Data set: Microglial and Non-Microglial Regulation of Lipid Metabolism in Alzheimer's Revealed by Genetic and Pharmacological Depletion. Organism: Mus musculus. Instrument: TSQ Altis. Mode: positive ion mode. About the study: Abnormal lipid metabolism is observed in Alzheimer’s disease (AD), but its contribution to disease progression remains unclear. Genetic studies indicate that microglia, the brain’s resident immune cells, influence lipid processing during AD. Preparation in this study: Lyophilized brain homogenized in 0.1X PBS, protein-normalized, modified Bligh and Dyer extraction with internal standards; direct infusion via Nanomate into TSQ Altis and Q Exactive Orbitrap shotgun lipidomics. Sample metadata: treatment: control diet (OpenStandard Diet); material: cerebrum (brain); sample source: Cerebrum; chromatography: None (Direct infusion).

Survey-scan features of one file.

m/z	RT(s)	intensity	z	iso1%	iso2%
665.9	349	2.1e5	-	-	-
606.8	349	1.2e5	-	-	-
605.1	349	2.7e5	-	-	-
906.9	349	2.7e5	-	-	-
703.8	349	2.4e5	-	-	-
989.0	349	2.4e5	-	-	-
657.2	349	2.3e5	-	-	-
664.0	349	1.9e5	-	-	-
940.4	350	2.6e5	-	-	-
663.2	350	2.5e5	-	-	-
971.6	350	2.4e5	-	-	-
953.7	351	2.6e5	-	-	-
614.6	351	2.1e5	-	-	-
993.3	352	2.6e5	-	-	-
611.6	352	2.3e5	-	-	-
659.2	352	2.1e5	-	-	-
956.3	352	2.0e5	-	-	-
937.4	353	2.6e5	1	94	-
954.8	353	2.5e5	-	-	-
602.4	353	2.5e5	-	-	-
973.4	353	2.5e5	-	-	-
948.6	353	2.4e5	-	-	-
635.1	353	2.1e5	-	-	-
612.1	354	1.8e5	-	-	-
930.2	354	2.7e5	-	-	-
945.0	354	2.7e5	-	-	-
984.3	354	2.6e5	-	-	-
921.2	355	2.5e5	-	-	-
992.9	355	2.3e5	-	-	-
646.5	355	2.2e5	-	-	-
670.9	355	2.2e5	-	-	-
642.4	355	1.7e5	-	-	-
656.8	355	1.6e5	-	-	-
668.2	355	1.5e5	-	-	-
992.6	356	2.2e5	-	-	-
609.3	356	2.2e5	-	-	-
661.7	356	2.0e5	-	-	-
644.0	356	1.6e5	-	-	-
918.3	357	2.6e5	-	-	-
922.2	357	2.5e5	-	-	-
963.0	357	2.4e5	-	-	-
931.1	357	2.3e5	-	-	-
961.1	358	2.5e5	1	96	-
975.3	358	2.4e5	-	-	-
952.2	358	2.4e5	-	-	-
619.5	358	2.3e5	-	-	-
976.2	358	2.6e5	-	-	-
942.4	358	2.4e5	-	-	-
660.9	358	2.2e5	-	-	-
676.7	358	2.1e5	-	-	-
620.6	358	1.7e5	-	-	-
642.2	358	1.7e5	-	-	-
983.5	359	2.7e5	-	-	-
988.1	359	2.6e5	-	-	-
949.0	359	2.3e5	-	-	-
691.8	359	1.7e5	-	-	-
920.8	360	2.4e5	-	-	-
991.4	360	2.2e5	-	-	-
665.4	360	2.1e5	-	-	-
617.9	360	2.0e5	-	-	-
643.1	360	1.9e5	-	-	-
657.9	361	2.2e5	-	-	-
667.8	361	2.2e5	-	-	-
947.0	362	2.4e5	-	-	-
907.0	362	2.3e5	-	-	-
638.5	362	2.2e5	-	-	-
648.7	362	1.9e5	-	-	-
905.0	362	2.7e5	-	-	-
634.5	362	2.3e5	-	-	-
949.8	362	2.0e5	-	-	-
658.6	363	2.7e5	-	-	-
985.5	363	2.6e5	-	-	-
944.1	363	2.6e5	-	-	-
890.1	363	2.6e5	-	-	-
953.3	363	2.5e5	-	-	-
977.6	363	2.5e5	-	-	-
685.7	363	2.4e5	-	-	-
664.5	363	2.3e5	-	-	-
867.1	363	2.3e5	-	-	-
939.2	363	2.1e5	-	-	-
620.3	363	1.9e5	-	-	-
922.6	364	2.5e5	-	-	-
640.2	364	2.2e5	-	-	-
609.0	364	2.2e5	-	-	-
642.8	364	1.9e5	-	-	-
625.9	364	1.8e5	-	-	-
932.3	365	2.7e5	-	-	-
924.4	365	2.6e5	-	-	-
921.2	365	2.1e5	-	-	-
618.9	365	2.0e5	-	-	-
880.9	366	2.5e5	-	-	-
714.0	366	2.2e5	-	-	-
604.8	366	2.2e5	-	-	-
929.5	366	2.7e5	-	-	-
874.9	366	2.6e5	-	-	-
686.8	366	2.6e5	-	-	-
659.3	366	2.4e5	-	-	-
896.9	367	2.7e5	-	-	-
989.1	367	2.6e5	-	-	-
938.8	367	2.6e5	-	-	-
858.9	367	2.5e5	-	-	-
981.8	369	2.7e5	1	93	-
943.1	369	1.9e5	-	-	-
633.2	369	1.9e5	-	-	-
997.9	370	2.6e5	-	-	-
951.4	370	2.6e5	-	-	-
611.3	370	2.2e5	-	-	-
685.3	370	2.1e5	-	-	-
656.2	370	1.8e5	-	-	-
876.3	370	2.5e5	-	-	-
972.6	370	2.5e5	-	-	-
953.3	370	2.4e5	-	-	-
957.2	370	2.4e5	-	-	-
641.8	370	2.2e5	-	-	-
649.8	370	2.0e5	-	-	-
662.2	370	1.5e5	-	-	-
887.0	371	2.5e5	-	-	-
947.9	371	2.4e5	1	95	-
614.5	371	2.1e5	-	-	-
666.8	371	2.1e5	-	-	-
988.2	373	2.6e5	-	-	-
953.8	373	2.4e5	-	-	-
904.9	373	2.4e5	-	-	-
865.2	374	2.7e5	-	-	-
869.0	374	2.6e5	-	-	-
654.9	374	2.5e5	-	-	-
636.7	374	2.4e5	-	-	-
923.9	374	2.6e5	-	-	-
925.2	374	2.4e5	-	-	-
659.6	374	2.3e5	-	-	-
640.6	374	2.2e5	-	-	-
686.3	374	2.1e5	-	-	-
922.7	375	2.5e5	-	-	-
664.3	375	2.3e5	-	-	-
628.1	375	2.0e5	-	-	-
960.8	376	2.6e5	-	-	-
994.3	376	2.6e5	-	-	-
956.7	376	2.5e5	-	-	-
657.6	376	2.5e5	-	-	-
967.1	376	2.4e5	-	-	-
983.4	376	2.1e5	-	-	-
650.2	376	2.0e5	-	-	-
643.6	376	2.0e5	-	-	-
642.3	376	1.9e5	-	-	-
667.8	376	1.8e5	-	-	-
634.7	377	2.1e5	-	-	-
606.4	377	2.0e5	-	-	-
671.8	377	1.9e5	-	-	-
949.0	378	2.7e5	-	-	-
909.9	378	2.7e5	-	-	-
986.6	379	2.7e5	-	-	-
988.6	379	2.7e5	-	-	-
977.6	379	2.5e5	-	-	-
605.3	379	2.5e5	-	-	-
956.0	379	2.3e5	-	-	-
943.1	379	2.2e5	-	-	-
615.8	379	2.1e5	-	-	-
602.7	379	1.9e5	-	-	-
610.0	379	1.7e5	-	-	-
666.0	379	1.7e5	-	-	-
661.5	380	2.7e5	1	67	-
884.8	380	2.6e5	-	-	-
629.9	380	2.2e5	-	-	-
889.9	380	2.2e5	-	-	-
932.4	381	2.7e5	-	-	-
983.8	381	2.6e5	-	-	-
952.4	381	2.6e5	-	-	-
964.4	381	2.5e5	-	-	-
987.0	381	2.3e5	-	-	-
637.8	381	2.0e5	-	-	-
619.7	381	1.9e5	-	-	-
663.6	382	2.4e5	-	-	-
997.7	382	2.4e5	-	-	-
924.3	382	2.7e5	-	-	-
939.2	382	2.6e5	-	-	-
703.8	382	1.6e5	-	-	-
989.5	383	2.6e5	-	-	-
946.9	383	2.5e5	-	-	-
980.0	383	2.4e5	-	-	-
644.4	383	1.9e5	-	-	-
962.1	384	2.6e5	-	-	-
610.3	384	1.9e5	-	-	-
627.8	384	1.5e5	-	-	-
948.1	385	2.6e5	-	-	-
952.9	385	2.6e5	-	-	-
984.5	385	2.4e5	-	-	-
655.7	385	2.1e5	-	-	-
635.2	385	2.1e5	-	-	-
631.9	385	2.0e5	-	-	-
953.8	386	2.6e5	-	-	-
636.2	386	1.6e5	-	-	-
997.6	386	2.5e5	-	-	-
605.6	386	2.1e5	-	-	-
611.0	386	1.7e5	-	-	-
617.2	387	2.1e5	-	-	-
981.5	388	2.7e5	-	-	-
917.1	388	2.6e5	-	-	-
662.7	388	2.6e5	-	-	-
648.3	388	2.3e5	-	-	-
999.0	388	2.2e5	-	-	-
